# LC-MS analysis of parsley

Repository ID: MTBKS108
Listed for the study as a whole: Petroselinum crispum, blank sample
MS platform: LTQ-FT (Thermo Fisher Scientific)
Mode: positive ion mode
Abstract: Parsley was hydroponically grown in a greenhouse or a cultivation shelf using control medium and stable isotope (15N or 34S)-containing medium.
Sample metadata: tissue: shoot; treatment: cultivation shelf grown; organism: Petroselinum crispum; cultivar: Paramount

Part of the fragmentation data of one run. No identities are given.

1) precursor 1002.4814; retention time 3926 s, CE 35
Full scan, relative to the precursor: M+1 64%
590.369	2
675.477	5
693.442	40
694.565	16
711.400	3
765.775	2
786.330	2
804.895	3
822.464	15
823.464	8
840.475	100
841.550	47
855.403	9
856.503	3
882.378	2
927.530	2
984.424	5
985.467	3

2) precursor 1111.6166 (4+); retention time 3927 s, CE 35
582.885	3
588.076	3
634.663	4
639.733	3
648.431	26
673.758	3
696.073	3
705.005	29
705.649	8
856.912	3
859.996	4
998.622	3
1012.982	18
1050.751	3
1067.608	4
1364.442	9
1408.966	5
1518.743	100

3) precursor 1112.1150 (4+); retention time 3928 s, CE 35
625.844	4
639.295	7
648.513	9
682.578	11
695.861	7
705.049	12
885.962	4
951.023	4
1012.602	28
1050.567	6
1067.782	5
1094.061	5
1295.782	7
1364.028	7
1408.934	10
1518.456	100
1520.504	6
1575.581	4

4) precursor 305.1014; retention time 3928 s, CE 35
202.998	100
286.229	1
287.159	2

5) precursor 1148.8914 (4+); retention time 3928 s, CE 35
770.775	16
827.183	23
868.053	8
876.344	10
877.062	21
905.322	20
917.627	10
926.324	38
938.022	9
961.758	45
1334.207	23
1334.981	100
1370.495	59
1419.320	18
1420.093	40
1420.925	9
1469.686	49
1526.481	13

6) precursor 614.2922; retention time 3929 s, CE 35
439.463	13
450.051	12
460.692	20
477.105	12
526.543	10
541.333	14
555.127	17
556.529	10
569.385	24
570.479	47
571.268	10
572.952	12
580.359	11
586.639	11
591.286	22
595.403	100
596.438	59
604.340	10

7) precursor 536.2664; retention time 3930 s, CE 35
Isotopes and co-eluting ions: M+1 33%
215.148	2
251.143	1
267.296	2
326.227	2
354.280	8
372.247	100
390.296	4
490.251	1
518.209	3

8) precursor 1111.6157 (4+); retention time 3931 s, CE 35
591.928	5
648.489	7
661.015	3
705.076	25
803.322	6
859.911	5
1012.813	26
1050.717	4
1076.515	3
1093.602	8
1094.917	5
1105.780	4
1295.602	4
1363.866	4
1408.849	11
1518.640	100
1519.522	4
1575.306	19

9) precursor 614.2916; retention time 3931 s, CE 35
299.161	20
446.943	8
449.923	11
456.024	8
479.012	8
510.311	7
528.372	14
553.705	18
555.235	17
556.362	11
565.462	12
569.181	23
570.296	30
574.572	16
595.255	35
596.284	100
597.292	8
599.364	7

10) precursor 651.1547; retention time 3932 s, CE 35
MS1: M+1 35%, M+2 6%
271.083	100
403.106	2
433.107	6
475.207	3
501.251	2
519.179	66
565.161	6
632.459	2
633.439	4

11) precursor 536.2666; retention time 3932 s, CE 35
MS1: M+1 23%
215.209	1
251.013	1
267.121	1
326.332	2
354.301	9
372.260	100
390.226	3
518.408	3

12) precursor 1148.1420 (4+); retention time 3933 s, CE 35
770.696	25
791.815	8
827.100	31
876.726	29
905.434	12
926.290	31
961.491	24
962.255	40
1334.788	100
1335.457	22
1370.211	45
1370.939	27
1419.739	50
1420.538	17
1469.259	30
1470.245	24
1525.994	18
1582.205	10

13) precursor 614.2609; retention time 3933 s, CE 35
356.212	17
415.222	21
449.004	15
480.165	46
481.432	18
532.083	16
533.456	31
555.502	23
567.774	40
568.481	30
569.408	76
577.117	21
582.604	30
584.826	15
585.936	18
595.484	100
596.377	71
605.022	38

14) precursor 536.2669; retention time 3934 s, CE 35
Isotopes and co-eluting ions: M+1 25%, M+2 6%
233.208	1
267.295	2
326.286	2
354.266	8
372.286	100
390.355	4
518.308	4

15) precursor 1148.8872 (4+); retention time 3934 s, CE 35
770.694	24
827.274	30
876.514	25
877.141	20
905.196	13
926.304	41
961.717	62
962.633	11
1334.648	100
1335.423	74
1369.960	30
1370.605	56
1419.925	53
1420.534	17
1469.365	32
1525.458	14
1526.204	26
1674.163	11

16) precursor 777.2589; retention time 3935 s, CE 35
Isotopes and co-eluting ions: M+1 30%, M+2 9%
271.080	100
313.095	3
433.081	7
475.134	9
493.139	2
519.193	84
529.357	7
613.305	1
622.034	2
643.194	2
648.084	2
651.118	2
691.302	10
693.615	2
694.373	1
733.519	3
758.555	5
759.493	7

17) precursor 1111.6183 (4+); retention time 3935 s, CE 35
592.091	6
648.641	6
673.376	4
696.159	4
704.808	20
705.483	4
745.318	3
958.174	5
981.557	4
1012.889	15
1051.184	3
1069.453	3
1182.887	5
1364.398	9
1409.976	3
1413.309	4
1518.766	100
1519.686	8

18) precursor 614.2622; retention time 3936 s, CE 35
217.265	21
313.110	19
315.098	21
396.118	19
428.330	17
479.487	18
493.003	18
531.241	31
540.148	23
544.377	18
552.991	30
569.547	41
570.413	25
578.332	17
586.284	23
595.329	63
596.360	100
598.088	19

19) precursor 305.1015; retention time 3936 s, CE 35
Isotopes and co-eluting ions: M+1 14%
202.964	100
286.277	1
287.200	2

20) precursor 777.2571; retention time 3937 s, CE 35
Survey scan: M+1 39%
271.036	100
313.118	2
367.215	2
433.018	6
475.117	7
501.172	3
519.208	81
529.265	8
555.236	2
610.300	2
614.897	2
632.092	2
691.195	6
715.252	3
744.497	2
746.415	2
758.403	5
759.380	4

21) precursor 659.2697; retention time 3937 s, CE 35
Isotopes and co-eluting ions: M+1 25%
285.289	2
303.214	5
325.186	3
403.117	3
494.331	3
506.329	3
524.230	3
573.349	5
583.427	8
585.524	2
599.214	4
609.332	5
615.262	5
627.340	100
631.220	3
640.754	6
641.357	19
650.266	2

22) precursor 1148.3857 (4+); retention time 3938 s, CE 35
593.099	11
761.545	10
770.443	24
818.224	15
827.109	22
876.536	25
907.628	12
912.187	14
925.839	35
961.754	18
962.904	18
1072.905	11
1193.479	13
1334.368	100
1354.862	13
1369.864	82
1419.458	53
1469.061	31

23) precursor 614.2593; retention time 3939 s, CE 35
311.196	21
333.784	15
409.238	24
412.371	15
416.394	19
474.410	19
541.365	18
551.576	22
569.099	57
570.379	32
577.317	41
578.881	23
581.351	36
586.378	15
589.258	28
595.384	98
596.434	100
597.688	26

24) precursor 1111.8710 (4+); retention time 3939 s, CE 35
575.535	28
611.496	67
727.356	50
770.110	16
905.383	30
933.474	27
937.747	42
947.500	29
1010.454	74
1057.347	100
1058.669	14
1068.824	14
1075.606	25

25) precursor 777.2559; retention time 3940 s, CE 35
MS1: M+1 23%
271.064	100
295.147	2
313.129	5
433.213	5
475.304	3
501.166	2
519.243	77
529.290	6
543.092	2
557.328	2
571.388	2
597.805	2
642.411	3
691.182	6
698.491	2
715.782	2
733.087	2
759.351	9

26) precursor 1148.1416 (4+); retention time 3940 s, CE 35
597.166	13
761.476	23
770.658	20
820.008	14
827.139	49
875.915	35
876.662	59
926.178	45
961.464	51
1111.616	30
1334.287	100
1334.922	19
1369.740	51
1371.082	28
1402.950	12
1419.338	58
1468.969	29
1525.350	19

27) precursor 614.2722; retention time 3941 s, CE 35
297.045	25
413.391	16
414.215	15
451.236	14
458.543	14
475.581	14
532.509	17
553.605	18
554.408	20
556.416	20
566.811	15
568.769	17
570.326	26
578.162	16
585.419	13
595.455	100
596.371	98
605.414	45

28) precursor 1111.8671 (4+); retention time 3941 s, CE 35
799.513	45
802.757	68
819.497	26
829.354	41
893.847	25
956.137	25
964.541	27
977.106	17
994.459	71
1021.109	100
1025.269	61
1037.509	70
1049.657	85
1084.558	56
1094.472	36

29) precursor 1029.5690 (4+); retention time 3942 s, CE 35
714.012	32
761.730	33
769.716	48
827.103	51
867.426	25
876.742	71
900.639	31
926.405	100
961.827	89
996.527	37
1011.339	26
1066.900	25
1115.995	33
1117.756	30
1171.868	26
1424.975	25
1495.919	74
1673.538	34

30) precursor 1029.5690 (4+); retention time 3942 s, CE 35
769.426	62
770.473	28
827.284	23
867.549	21
876.567	22
897.510	18
926.012	84
926.752	33
961.607	100
962.485	12
993.466	14
996.412	55
1011.445	13
1073.402	23
1097.234	16
1424.756	21
1609.685	12
1673.933	13
